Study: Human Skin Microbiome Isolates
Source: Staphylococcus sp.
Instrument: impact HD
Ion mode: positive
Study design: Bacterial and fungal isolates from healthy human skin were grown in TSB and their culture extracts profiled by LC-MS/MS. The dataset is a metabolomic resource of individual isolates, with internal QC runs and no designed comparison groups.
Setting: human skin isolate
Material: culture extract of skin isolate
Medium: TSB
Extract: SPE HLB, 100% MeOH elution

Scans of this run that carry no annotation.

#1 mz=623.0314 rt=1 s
289.9299 7
331.9424 14
351.9503 9
393.9627 24
413.9704 15
415.9664 13
455.9824 21
457.9792 7
475.9893 24
477.9850 37
540.0039 100
541.0076 8
558.0145 35
623.0320 89

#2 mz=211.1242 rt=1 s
70.0264 65
86.0611 29
98.0256 45
104.9799 17
114.0605 47
122.9937 38
134.9955 17
138.1002 96
153.0387 26
154.0486 100
155.0532 14
155.1299 25
183.1269 60
211.1252 70

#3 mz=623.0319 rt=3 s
289.9293 7
331.9429 11
351.9504 8
393.9630 21
413.9697 13
415.9657 14
455.9828 21
457.9792 6
475.9897 23
477.9853 40
540.0040 100
541.0067 8
558.0148 34
623.0307 96

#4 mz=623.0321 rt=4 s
289.9296 7
331.9427 12
351.9500 9
393.9621 24
413.9698 14
415.9673 14
455.9825 18
457.9781 7
475.9897 23
477.9850 37
540.0034 100
541.0062 9
558.0156 31
623.0314 97

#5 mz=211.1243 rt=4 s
70.0266 66
72.0057 10
86.0616 28
98.0269 42
114.0603 30
116.9818 10
122.9937 31
134.9946 14
138.1002 83
153.0399 22
154.0469 100
155.1297 12
183.1260 34
211.1234 67

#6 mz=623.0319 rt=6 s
289.9305 7
331.9428 11
351.9505 7
393.9632 20
413.9706 13
415.9654 14
455.9826 19
457.9790 6
475.9897 21
477.9854 37
540.0039 100
541.0074 9
558.0151 33
623.0317 99

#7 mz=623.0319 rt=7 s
289.9302 8
331.9424 13
351.9499 9
393.9630 23
413.9703 15
415.9654 14
455.9820 21
457.9791 6
475.9901 24
477.9852 37
540.0038 100
541.0060 10
558.0140 34
623.0317 91

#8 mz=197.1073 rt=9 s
70.0266 35
72.0435 10
98.0270 32
100.0424 10
106.9766 9
124.0824 32
124.9890 14
132.9295 19
141.1116 17
150.9423 16
153.0410 17
154.0479 100
169.1090 41
197.1069 35

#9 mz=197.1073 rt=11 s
70.0264 49
72.0415 18
98.0261 46
98.9423 17
100.0425 20
124.0831 41
124.9888 14
132.9298 31
141.1113 21
150.9441 22
153.0394 27
154.0478 100
169.1097 27
197.1074 38

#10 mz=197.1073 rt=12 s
70.0260 48
70.9200 10
72.0434 19
72.8991 16
98.0268 24
100.0423 12
124.0815 34
132.9298 60
141.1118 9
150.9421 45
153.0398 22
154.0474 100
169.1092 29
197.1068 36

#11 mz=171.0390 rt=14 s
106.0327 6
123.0373 2
124.0453 8
134.0315 100
135.0350 11
152.0445 20

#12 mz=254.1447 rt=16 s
70.0267 4
98.0266 12
122.0660 4
125.0416 23
167.0937 36
168.0968 2
194.1070 8
195.0915 100
196.0951 7
254.1446 8

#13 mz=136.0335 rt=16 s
64.9746 3
91.9898 21
92.9920 3
94.0058 4
109.0202 5
119.0046 100
120.0079 5
136.0338 41

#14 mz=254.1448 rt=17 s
70.0265 4
98.0263 11
122.0668 4
125.0414 21
167.0934 33
168.0959 2
169.1086 2
194.1076 8
195.0914 100
196.0949 7
197.1035 2
254.1446 9

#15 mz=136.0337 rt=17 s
66.9916 6
91.0201 6
91.9899 17
94.0051 7
107.0173 2
109.0198 8
119.0051 100
120.0072 6
136.0339 53

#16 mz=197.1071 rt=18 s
70.0264 41
72.0436 11
72.8993 9
98.0265 23
111.9964 10
124.0828 30
132.9303 16
137.0443 10
141.1125 24
150.9420 17
153.0399 24
154.0477 100
169.1099 25
197.1072 29

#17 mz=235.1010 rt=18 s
82.0159 12
83.0242 12
110.0396 100
111.9957 13
121.0062 9
130.9717 17
132.9296 12
146.0348 11
148.9841 12
158.9956 9
162.0785 16
164.9619 9
165.0094 12
235.1007 44

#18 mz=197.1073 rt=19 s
70.0263 42
72.0422 10
72.8980 9
98.0268 20
98.9417 16
124.0826 41
124.9877 12
132.9303 25
141.1117 13
150.9421 23
153.0394 18
154.0478 100
169.1096 26
197.1072 33

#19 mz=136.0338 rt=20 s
66.9898 3
82.0034 5
91.9892 24
94.0059 10
109.0192 9
119.0047 100
120.0071 6
136.0333 62

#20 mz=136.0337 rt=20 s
91.0200 3
91.9897 21
94.0059 5
109.0188 4
119.0046 100
120.0068 4
136.0341 44

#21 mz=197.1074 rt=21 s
70.0265 49
72.0424 9
98.0253 33
98.9418 19
100.0420 16
116.9542 10
124.0820 51
132.9305 26
141.1112 25
150.9427 25
153.0397 21
154.0476 100
169.1092 43
197.1077 24

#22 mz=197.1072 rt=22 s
70.0264 46
72.0430 24
98.0270 32
98.9418 22
100.0436 11
124.0831 39
132.9315 22
137.0427 10
142.9264 9
150.9423 23
153.0404 30
154.0481 100
169.1095 37
197.1079 40

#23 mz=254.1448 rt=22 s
70.0259 3
98.0263 10
122.0661 3
125.0417 23
154.0476 4
166.1098 4
167.0935 38
168.0967 3
194.1070 12
195.0914 100
196.0948 6
197.1068 3
254.1452 10

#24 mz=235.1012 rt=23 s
98.9405 10
110.0394 100
128.0230 11
130.9730 21
132.9307 12
136.0480 11
146.0354 24
148.9866 17
150.9431 13
158.9985 10
162.0788 12
164.9589 17
177.0121 9
235.1002 28

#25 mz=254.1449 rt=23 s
70.0264 5
98.0262 13
122.0662 4
125.0413 24
154.0468 3
166.1097 3
167.0936 43
168.0971 3
194.1071 12
195.0913 100
196.0938 6
254.1440 11

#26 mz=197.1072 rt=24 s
70.0268 47
72.0430 14
98.0263 41
98.9426 13
124.0820 38
125.0394 12
132.9297 18
141.1109 13
150.9429 19
153.0396 19
154.0471 100
169.1096 32
195.0904 15
197.1074 28

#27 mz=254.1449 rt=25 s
70.0264 4
98.0261 12
122.0663 3
125.0413 22
154.0473 3
167.0935 37
194.1075 7
195.0913 100
196.0947 7
254.1440 9

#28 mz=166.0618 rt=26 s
70.0269 4
77.0016 3
79.0172 4
91.0192 11
93.0348 7
96.0475 2
103.0213 86
104.0251 5
105.0110 4
118.0360 3
120.0506 100
121.0535 6

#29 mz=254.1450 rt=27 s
70.0264 3
98.0264 10
122.0667 3
125.0416 23
154.0482 2
167.0938 33
194.1070 6
195.0914 100
196.0946 8
254.1443 7

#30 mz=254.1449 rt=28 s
70.0267 4
98.0264 14
122.0660 3
125.0412 25
154.0478 3
167.0938 32
168.0960 2
194.1069 6
195.0915 100
196.0948 9
197.1051 2
254.1451 9
